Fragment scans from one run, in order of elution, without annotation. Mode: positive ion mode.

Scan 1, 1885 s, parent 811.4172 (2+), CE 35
1165.522 = 19
1164.615 = 29
788.160 = 39
737.572 = 36
736.925 = 95
736.282 = 100
722.653 = 24
680.520 = 50
679.878 = 56
666.076 = 28

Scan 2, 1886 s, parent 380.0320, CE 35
339.129 = 2
311.956 = 100
311.279 = 14

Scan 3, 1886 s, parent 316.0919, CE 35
306.299 = 23
298.090 = 100
297.224 = 92
288.097 = 54
274.991 = 50
273.177 = 30
270.132 = 14
261.188 = 25
260.086 = 23
246.071 = 15

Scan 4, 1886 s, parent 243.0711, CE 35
235.740 = 40
235.095 = 80
233.946 = 24
228.781 = 23
225.181 = 100
204.963 = 15
202.054 = 91
201.175 = 28
198.996 = 52
185.107 = 26

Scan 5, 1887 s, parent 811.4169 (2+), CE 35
1165.504 = 13
1164.582 = 24
788.099 = 28
737.036 = 92
736.389 = 100
722.625 = 22
681.023 = 18
680.105 = 80
666.549 = 15
665.807 = 13

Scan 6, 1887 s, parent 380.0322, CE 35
311.962 = 100

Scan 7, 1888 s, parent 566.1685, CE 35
550.249 = 12
548.089 = 40
547.101 = 23
544.259 = 9
536.648 = 13
524.958 = 100
519.897 = 21
502.540 = 11
481.157 = 11
353.340 = 10

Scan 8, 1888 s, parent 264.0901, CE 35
248.946 = 100
247.143 = 3
246.042 = 7
236.943 = 3
235.819 = 4
223.097 = 6
218.073 = 5
180.073 = 2

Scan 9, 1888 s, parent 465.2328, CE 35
447.007 = 100
439.674 = 62
423.902 = 96
420.941 = 29
419.081 = 24
409.831 = 23
404.957 = 60
390.898 = 43
378.986 = 68
319.375 = 32

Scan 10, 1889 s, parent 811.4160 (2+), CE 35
1165.535 = 10
1164.470 = 15
793.258 = 9
788.137 = 20
737.499 = 18
736.596 = 100
723.077 = 8
681.016 = 9
680.060 = 51
665.838 = 9

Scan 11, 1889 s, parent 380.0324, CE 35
311.973 = 100
311.013 = 12
310.008 = 3

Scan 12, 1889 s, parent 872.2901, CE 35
830.247 = 20
802.724 = 13
801.897 = 100
576.931 = 78
568.353 = 15
563.069 = 12
520.433 = 31
511.343 = 10
506.369 = 12
497.862 = 11

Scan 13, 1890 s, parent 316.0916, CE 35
299.834 = 76
298.289 = 100
297.300 = 54
288.078 = 92
283.351 = 34
273.156 = 82
260.947 = 59
255.307 = 33
245.925 = 27
135.130 = 27

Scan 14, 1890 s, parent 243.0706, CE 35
225.118 = 100
221.038 = 14
212.941 = 13
211.989 = 14
202.014 = 89
199.949 = 11
198.965 = 29
197.164 = 13
183.186 = 11
169.215 = 10

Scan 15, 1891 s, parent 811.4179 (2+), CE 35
1165.562 = 9
1164.520 = 15
1065.522 = 7
788.105 = 15
737.544 = 15
736.595 = 100
722.659 = 13
680.991 = 8
680.048 = 47
666.100 = 9

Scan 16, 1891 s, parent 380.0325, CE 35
311.910 = 100
310.163 = 2

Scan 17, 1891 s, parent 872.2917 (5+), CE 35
1106.629 = 11
1069.403 = 69
1068.797 = 100
1039.630 = 5
965.881 = 6
830.331 = 5
801.994 = 22
577.363 = 5
576.756 = 15
520.376 = 9

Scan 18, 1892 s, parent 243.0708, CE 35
236.242 = 15
235.190 = 100
233.269 = 20
225.152 = 95
215.847 = 11
212.233 = 20
207.957 = 12
202.062 = 69
199.097 = 36
171.108 = 11

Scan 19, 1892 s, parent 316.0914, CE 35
306.758 = 30
300.034 = 42
298.297 = 100
297.200 = 60
288.207 = 54
274.344 = 29
273.009 = 63
261.082 = 93
256.234 = 31
226.062 = 31

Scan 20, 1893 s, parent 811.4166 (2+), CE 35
1221.585 = 7
1165.511 = 10
1164.548 = 17
1065.492 = 8
788.119 = 18
737.529 = 19
736.552 = 100
722.600 = 10
680.111 = 51
666.056 = 11

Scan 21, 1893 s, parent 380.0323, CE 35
311.929 = 100

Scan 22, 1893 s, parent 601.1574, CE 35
584.142 = 3
583.194 = 7
582.399 = 3
515.195 = 4
464.998 = 100
421.010 = 3
404.897 = 4
378.958 = 19
363.096 = 3
318.741 = 7

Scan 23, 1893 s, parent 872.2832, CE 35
830.039 = 19
801.934 = 100
576.937 = 86
568.501 = 11
567.669 = 9
563.057 = 8
520.385 = 33
511.408 = 12
506.309 = 7
455.856 = 7

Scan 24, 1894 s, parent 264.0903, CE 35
251.195 = 2
248.992 = 100
246.284 = 6
236.053 = 4
222.953 = 4
218.148 = 6
190.161 = 2

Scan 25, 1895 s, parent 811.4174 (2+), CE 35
1165.569 = 10
1164.559 = 18
793.252 = 9
788.124 = 18
737.503 = 25
736.611 = 100
722.650 = 17
681.017 = 12
680.118 = 49
666.586 = 9

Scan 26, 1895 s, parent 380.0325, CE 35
339.048 = 2
312.006 = 100
311.289 = 15
310.090 = 2

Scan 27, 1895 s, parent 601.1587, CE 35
583.157 = 4
514.925 = 8
479.036 = 4
464.904 = 100
405.100 = 3
378.855 = 18
362.871 = 5
361.002 = 5
319.054 = 3
258.862 = 3

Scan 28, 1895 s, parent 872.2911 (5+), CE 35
1152.673 = 4
1106.560 = 7
1068.950 = 100
1039.520 = 4
965.811 = 7
830.233 = 4
801.871 = 13
577.392 = 4
576.734 = 7
520.403 = 5

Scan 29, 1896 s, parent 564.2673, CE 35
545.999 = 8
542.692 = 14
536.836 = 7
535.061 = 8
534.332 = 16
471.512 = 7
462.063 = 8
392.968 = 100
374.848 = 24
213.017 = 11

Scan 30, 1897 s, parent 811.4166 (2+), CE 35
1165.568 = 9
1164.526 = 16
801.702 = 7
793.584 = 7
788.128 = 15
737.479 = 21
736.583 = 100
722.605 = 13
681.005 = 9
680.063 = 44

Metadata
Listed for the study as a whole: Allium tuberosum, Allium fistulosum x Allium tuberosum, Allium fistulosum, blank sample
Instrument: LTQ-FT (Thermo Fisher Scientific)
This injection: tissue: leaf; organism: Allium tuberosum; cultivar: Kinumidori
Title: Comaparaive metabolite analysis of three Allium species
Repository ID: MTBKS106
